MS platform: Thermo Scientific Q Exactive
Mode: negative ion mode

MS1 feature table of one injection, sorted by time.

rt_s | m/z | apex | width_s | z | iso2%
1016 | 269.212 | 9.1e4 | 5 | - | -
1016 | 297.243 | 6.1e4 | 3 | - | -
1016 | 173.118 | 4.3e4 | 3 | - | -
1017 | 155.064 | 8.8e4 | 23 | - | -
1017 | 312.891 | 3.7e4 | 64 | - | -
1018 | 99.047 | 4.8e4 | 6 | - | -
1019 | 92.034 | 7.4e4 | 2 | - | -
1019 | 127.997 | 3.4e4 | 5 | - | -
1022 | 141.071 | 9.3e4 | 3 | - | -
1022 | 155.064 | 7.7e4 | 3 | - | -
1023 | 118.051 | 2.9e4 | 8 | - | -
1025 | 76.970 | 2.3e5 | 83 | - | -
1026 | 94.951 | 6.9e4 | 10 | - | -
1028 | 269.212 | 1.1e5 | 2 | - | -
1028 | 271.228 | 6.5e4 | 2 | - | -
1029 | 140.963 | 1.0e5 | 8 | - | -
1029 | 154.940 | 8.7e4 | 8 | - | -
1029 | 96.939 | 7.0e4 | 10 | - | -
1029 | 194.818 | 3.9e4 | 17 | - | -
1029 | 137.987 | 2.8e4 | 130 | - | -
1030 | 77.015 | 2.9e4 | 2 | - | -
1030 | 194.993 | 4.1e4 | 27 | - | -
1030 | 165.041 | 3.8e4 | 35 | - | -
1031 | 234.914 | 1.5e5 | 134 | - | -
1032 | 272.883 | 3.1e5 | 83 | - | -
1033 | 273.883 | 6.0e4 | 83 | - | -
1033 | 177.903 | 3.2e4 | 26 | - | -
1034 | 196.903 | 1.1e5 | 85 | - | -
1034 | 140.964 | 9.3e4 | 6 | - | -
1036 | 141.070 | 9.4e4 | 3 | - | -
1038 | 140.964 | 8.0e4 | 3 | - | -
1038 | 96.939 | 5.9e4 | 7 | - | -
1038 | 94.030 | 3.0e5 | 2 | - | -
1038 | 124.052 | 2.4e5 | 2 | - | -
1038 | 123.056 | 2.1e5 | 2 | - | -
1038 | 92.034 | 1.3e5 | 2 | - | -
1038 | 108.046 | 1.3e5 | 2 | - | -
1038 | 116.035 | 1.1e5 | 2 | - | -
1038 | 99.047 | 1.0e5 | 2 | - | -
1038 | 105.017 | 9.9e4 | 2 | - | -
1038 | 137.072 | 9.6e4 | 2 | - | -
1038 | 151.061 | 9.3e4 | 17 | - | -
1038 | 124.040 | 9.2e4 | 2 | - | -
1038 | 137.061 | 8.3e4 | 2 | - | -
1038 | 144.045 | 8.0e4 | 2 | - | -
1038 | 154.941 | 7.8e4 | 6 | - | -
1038 | 151.051 | 7.5e4 | 2 | - | -
1038 | 125.036 | 7.4e4 | 2 | - | -
1038 | 130.051 | 7.3e4 | 2 | - | -
1038 | 132.057 | 7.3e4 | 2 | - | -
1038 | 118.030 | 6.9e4 | 2 | - | -
1038 | 165.067 | 6.4e4 | 2 | - | -
1038 | 165.078 | 6.3e4 | 2 | - | -
1038 | 271.228 | 6.1e4 | 2 | - | -
1038 | 150.067 | 5.8e4 | 2 | - | -
1038 | 118.051 | 5.8e4 | 5 | - | -
1038 | 138.067 | 5.5e4 | 2 | - | -
1038 | 147.067 | 5.4e4 | 5 | - | -
1038 | 111.057 | 5.3e4 | 2 | - | -
1038 | 104.021 | 5.2e4 | 3 | - | -
1038 | 144.067 | 5.0e4 | 4 | - | -
1038 | 122.061 | 4.9e4 | 3 | - | -
1038 | 155.083 | 4.4e4 | 2 | - | -
1038 | 112.051 | 4.3e4 | 3 | - | -
1038 | 128.045 | 4.3e4 | 6 | - | -
1038 | 109.030 | 4.3e4 | 5 | - | -
1038 | 148.063 | 4.2e4 | 3 | - | -
1038 | 153.067 | 4.1e4 | 2 | - | -
1038 | 141.067 | 3.2e4 | 4 | - | -
1038 | 167.082 | 3.2e4 | 4 | - | -
1038 | 105.046 | 3.1e4 | 2 | - | -
1038 | 141.030 | 2.8e4 | 6 | - | -
1038 | 89.051 | 2.7e4 | 5 | - | -
1040 | 140.963 | 9.3e4 | 2 | - | -
1041 | 154.940 | 8.3e4 | 3 | - | -
1041 | 94.951 | 6.7e4 | 11 | - | -
1041 | 142.996 | 3.2e4 | 124 | - | -
1041 | 194.819 | 2.9e4 | 4 | - | -
1042 | 300.870 | 2.8e4 | 81 | - | -
1043 | 141.071 | 1.1e5 | 8 | - | -
1043 | 155.064 | 9.4e4 | 8 | 1 | -
1043 | 97.000 | 6.8e4 | 21 | - | -
1043 | 92.034 | 6.6e4 | 2 | - | -
1043 | 118.051 | 4.0e4 | 4 | - | -
1043 | 77.015 | 3.9e4 | 3 | - | -
1044 | 330.902 | 4.5e4 | 70 | - | -
1045 | 95.976 | 1.3e5 | 137 | - | -
1046 | 95.010 | 7.2e4 | 21 | - | -
1047 | 278.000 | 1.3e5 | 71 | - | -
1047 | 140.963 | 9.8e4 | 4 | - | -
1052 | 120.035 | 3.0e5 | 2 | - | -
1052 | 111.020 | 2.4e5 | 4 | - | -
1052 | 154.940 | 1.1e5 | 4 | - | -
1052 | 92.034 | 5.4e4 | 3 | - | -
1052 | 118.051 | 3.2e4 | 3 | - | -
1052 | 140.964 | 9.6e4 | 6 | - | -
1052 | 96.939 | 6.2e4 | 6 | - | -
1053 | 141.071 | 9.8e4 | 6 | - | -
1053 | 155.064 | 9.1e4 | 6 | - | -
1053 | 97.000 | 6.5e4 | 8 | - | -
1054 | 313.931 | 2.7e5 | 61 | - | -
1054 | 252.924 | 2.2e5 | 135 | - | -
1054 | 237.950 | 1.2e5 | 74 | - | -
1054 | 95.010 | 7.5e4 | 11 | - | -
1054 | 194.993 | 2.9e4 | 12 | - | -
1054 | 262.953 | 2.8e4 | 72 | - | -
1055 | 141.070 | 8.5e4 | 7 | - | -
1055 | 155.063 | 8.0e4 | 9 | - | -
1055 | 97.000 | 5.6e4 | 7 | - | -
1055 | 188.905 | 3.4e4 | 139 | - | -
1057 | 247.990 | 4.0e4 | 69 | - | -
1057 | 315.927 | 2.9e4 | 57 | - | -
1058 | 94.951 | 8.5e4 | 7 | - | -
1059 | 124.052 | 1.6e5 | 4 | - | -
1059 | 140.963 | 1.0e5 | 7 | - | -
1059 | 154.940 | 9.8e4 | 7 | - | -
1059 | 269.212 | 9.0e4 | 3 | - | -
1059 | 96.939 | 6.7e4 | 11 | - | -
1059 | 271.228 | 6.5e4 | 2 | - | -
1059 | 194.819 | 3.7e4 | 17 | - | -
1059 | 158.082 | 3.6e4 | 11 | - | -
1060 | 165.078 | 3.0e4 | 15 | - | -
1061 | 236.953 | 3.0e5 | 91 | - | -
1061 | 97.000 | 5.0e4 | 14 | - | -
1062 | 314.931 | 4.8e4 | 50 | - | -
1062 | 240.871 | 3.0e4 | 30 | - | -
1062 | 154.940 | 1.1e5 | 8 | - | -
1062 | 140.964 | 8.3e4 | 5 | - | -
1062 | 232.925 | 7.2e4 | 75 | - | -
1062 | 196.910 | 5.9e4 | 89 | - | -
1062 | 96.939 | 4.8e4 | 2 | - | -
1063 | 237.958 | 4.4e4 | 44 | - | -
1063 | 141.071 | 8.6e4 | 12 | - | -
1063 | 194.993 | 3.5e4 | 15 | - | -
1064 | 208.935 | 1.8e5 | 69 | - | -
1065 | 76.970 | 2.8e5 | 38 | - | -
1065 | 155.063 | 9.0e4 | 4 | - | -
1065 | 141.070 | 8.0e4 | 4 | - | -
1068 | 155.064 | 1.2e5 | 9 | - | -
1068 | 210.932 | 6.3e4 | 73 | - | -
1068 | 157.006 | 1.3e5 | 131 | - | -
1068 | 95.010 | 9.3e4 | 6 | - | -
1068 | 165.041 | 4.3e4 | 33 | - | -
1070 | 94.951 | 8.4e4 | 5 | - | -
1070 | 200.023 | 4.3e4 | 58 | - | -
1071 | 140.986 | 3.2e4 | 49 | - | -
1071 | 130.957 | 4.2e4 | 30 | - | -
1072 | 136.991 | 2.1e5 | 199 | - | -
1072 | 227.005 | 4.7e4 | 149 | - | -
1072 | 165.040 | 3.5e4 | 4 | - | -
1073 | 154.940 | 1.2e5 | 7 | - | -
1074 | 459.327 | 2.0e5 | 7 | 1 | -
1074 | 94.951 | 8.2e4 | 6 | - | -
1074 | 522.322 | 6.7e4 | 7 | 1 | -
1074 | 300.968 | 4.2e4 | 31 | - | -
1074 | 335.902 | 4.1e4 | 27 | - | -
1075 | 336.898 | 1.5e5 | 34 | 1 | 12
1075 | 174.955 | 1.5e5 | 73 | - | -
1075 | 519.348 | 7.1e4 | 8 | 1 | -
1075 | 174.962 | 3.5e4 | 39 | - | -
1075 | 157.976 | 4.4e4 | 177 | - | -
1076 | 140.964 | 6.8e4 | 2 | - | -
1076 | 165.041 | 3.2e4 | 4 | - | -
1076 | 120.987 | 3.1e4 | 10 | - | -
1078 | 232.979 | 3.2e5 | 91 | - | -
1078 | 173.957 | 2.0e5 | 73 | - | -
1078 | 196.994 | 1.6e5 | 44 | - | -
1078 | 166.984 | 1.6e5 | 166 | - | -
1078 | 154.940 | 1.2e5 | 17 | - | -
1078 | 155.947 | 8.0e4 | 62 | - | -
1078 | 140.963 | 7.8e4 | 20 | - | -
1078 | 83.001 | 2.8e4 | 23 | - | -
1079 | 156.944 | 5.2e4 | 70 | - | -
1079 | 357.938 | 2.9e4 | 32 | - | -
1080 | 141.071 | 7.2e4 | 12 | - | -
1080 | 233.979 | 3.1e4 | 53 | - | -
1080 | 155.064 | 1.1e5 | 16 | - | -
1080 | 165.041 | 3.5e4 | 6 | - | -
1083 | 155.064 | 8.0e4 | 3 | - | -
1083 | 379.909 | 3.1e4 | 80 | - | -
1083 | 94.951 | 6.9e4 | 7 | - | -
1083 | 140.964 | 4.9e4 | 7 | - | -
1086 | 430.390 | 2.0e5 | 13 | 1 | -
1086 | 402.359 | 9.8e4 | 10 | 1 | -
1086 | 380.905 | 5.8e4 | 80 | - | -
1090 | 141.071 | 6.5e4 | 6 | - | -
1093 | 154.940 | 8.3e4 | 12 | - | -
1093 | 140.963 | 6.2e4 | 19 | - | -
1096 | 141.070 | 5.5e4 | 8 | - | -
1096 | 95.010 | 5.3e4 | 8 | - | -
1099 | 114.936 | 5.1e4 | 15 | - | -
1101 | 94.951 | 6.0e4 | 3 | - | -
1101 | 140.964 | 5.4e4 | 3 | - | -
1101 | 83.001 | 3.0e4 | 7 | - | -
1102 | 95.010 | 6.5e4 | 13 | - | -
1102 | 141.071 | 5.9e4 | 13 | - | -
1103 | 155.063 | 7.5e4 | 4 | - | -
1104 | 94.951 | 6.8e4 | 10 | - | -
1108 | 155.064 | 8.4e4 | 22 | - | -
1108 | 95.010 | 6.5e4 | 16 | - | -
